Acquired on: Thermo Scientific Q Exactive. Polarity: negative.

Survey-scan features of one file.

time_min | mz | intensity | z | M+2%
4.30 | 189.067 | 1.6e5 | - | -
4.30 | 213.149 | 1.4e5 | - | -
4.30 | 185.118 | 1.3e5 | - | -
4.30 | 199.134 | 1.2e5 | - | -
4.30 | 141.092 | 1.2e5 | - | -
4.30 | 188.075 | 1.2e5 | - | -
4.30 | 163.015 | 9.8e4 | - | -
4.30 | 155.108 | 9.7e4 | - | -
4.30 | 117.054 | 9.6e4 | - | -
4.30 | 289.156 | 9.1e4 | - | -
4.30 | 122.976 | 8.9e4 | - | -
4.30 | 88.004 | 8.8e4 | - | -
4.30 | 278.103 | 8.6e4 | - | -
4.30 | 185.082 | 8.1e4 | - | -
4.30 | 96.970 | 7.6e4 | - | -
4.30 | 178.051 | 7.2e4 | - | -
4.30 | 255.054 | 7.2e4 | - | -
4.30 | 94.951 | 7.0e4 | - | -
4.30 | 112.040 | 7.0e4 | - | -
4.30 | 71.013 | 6.6e4 | - | -
4.30 | 111.020 | 6.2e4 | - | -
4.30 | 166.014 | 6.1e4 | - | -
4.30 | 117.019 | 5.8e4 | - | -
4.30 | 311.223 | 5.8e4 | - | -
4.30 | 170.082 | 5.8e4 | - | -
4.30 | 142.051 | 5.4e4 | - | -
4.30 | 191.046 | 5.4e4 | - | -
4.30 | 177.030 | 5.0e4 | - | -
4.30 | 103.040 | 4.8e4 | - | -
4.30 | 113.061 | 4.4e4 | - | -
4.30 | 211.134 | 4.2e4 | - | -
4.30 | 327.181 | 4.1e4 | - | -
4.33 | 235.181 | 3.8e5 | - | -
4.33 | 762.508 | 3.3e5 | 1 | -
4.33 | 255.171 | 3.2e5 | - | -
4.33 | 171.102 | 3.0e5 | - | -
4.33 | 790.539 | 2.8e5 | 1 | -
4.33 | 209.045 | 2.8e5 | - | -
4.33 | 738.507 | 2.6e5 | - | -
4.33 | 98.025 | 2.5e5 | - | -
4.33 | 149.024 | 2.4e5 | - | -
4.33 | 218.093 | 2.3e5 | - | -
4.33 | 130.087 | 2.1e5 | - | -
4.33 | 233.002 | 1.8e5 | - | -
4.33 | 764.524 | 1.5e5 | - | -
4.33 | 150.056 | 1.5e5 | - | -
4.33 | 185.035 | 1.2e5 | - | -
4.33 | 161.035 | 1.2e5 | - | -
4.33 | 167.035 | 1.1e5 | - | -
4.33 | 126.019 | 1.0e5 | - | -
4.33 | 176.035 | 9.4e4 | - | -
4.33 | 203.046 | 9.4e4 | - | -
4.33 | 742.539 | 9.1e4 | - | -
4.33 | 192.030 | 9.0e4 | - | -
4.33 | 127.076 | 8.6e4 | - | -
4.33 | 94.030 | 8.5e4 | - | -
4.33 | 206.082 | 8.5e4 | - | -
4.33 | 122.025 | 8.3e4 | - | -
4.33 | 157.087 | 7.8e4 | - | -
4.33 | 178.014 | 7.3e4 | - | -
4.33 | 139.015 | 7.1e4 | - | -
4.33 | 187.097 | 6.8e4 | - | -
4.33 | 233.057 | 6.6e4 | - | -
4.33 | 248.034 | 6.6e4 | - | -
4.33 | 125.035 | 6.4e4 | - | -
4.33 | 189.030 | 6.2e4 | - | -
4.33 | 137.035 | 5.6e4 | - | -
4.33 | 330.109 | 5.3e4 | - | -
4.33 | 200.056 | 5.1e4 | - | -
4.33 | 141.046 | 5.1e4 | - | -
4.33 | 186.067 | 4.8e4 | - | -
4.33 | 206.046 | 4.3e4 | - | -
4.33 | 187.134 | 4.2e4 | - | -
4.35 | 279.098 | 4.2e5 | - | -
4.35 | 184.061 | 3.9e5 | - | -
4.35 | 85.029 | 3.8e5 | - | -
4.35 | 267.090 | 3.8e5 | - | -
4.35 | 184.051 | 3.2e5 | - | -
4.35 | 154.051 | 2.5e5 | - | -
4.35 | 195.088 | 2.2e5 | - | -
4.35 | 215.015 | 1.5e5 | - | -
4.35 | 140.035 | 1.2e5 | - | -
4.35 | 170.046 | 1.1e5 | - | -
4.35 | 124.040 | 1.1e5 | - | -
4.35 | 143.071 | 7.9e4 | - | -
4.35 | 139.076 | 7.2e4 | - | -
4.35 | 99.045 | 5.9e4 | - | -
4.35 | 231.041 | 5.8e4 | - | -
4.35 | 135.031 | 5.6e4 | - | -
4.35 | 282.073 | 4.3e4 | - | -
4.37 | 165.078 | 2.1e5 | - | -
4.37 | 263.115 | 1.4e5 | - | -
4.37 | 261.034 | 9.2e4 | - | -
4.37 | 137.083 | 7.3e4 | - | -
4.40 | 116.934 | 3.1e5 | - | -
4.40 | 146.908 | 8.3e4 | - | -
4.40 | 297.134 | 6.6e4 | - | -
4.40 | 105.960 | 5.2e4 | - | -
4.40 | 197.093 | 4.5e4 | - | -
4.45 | 194.906 | 1.3e5 | - | -
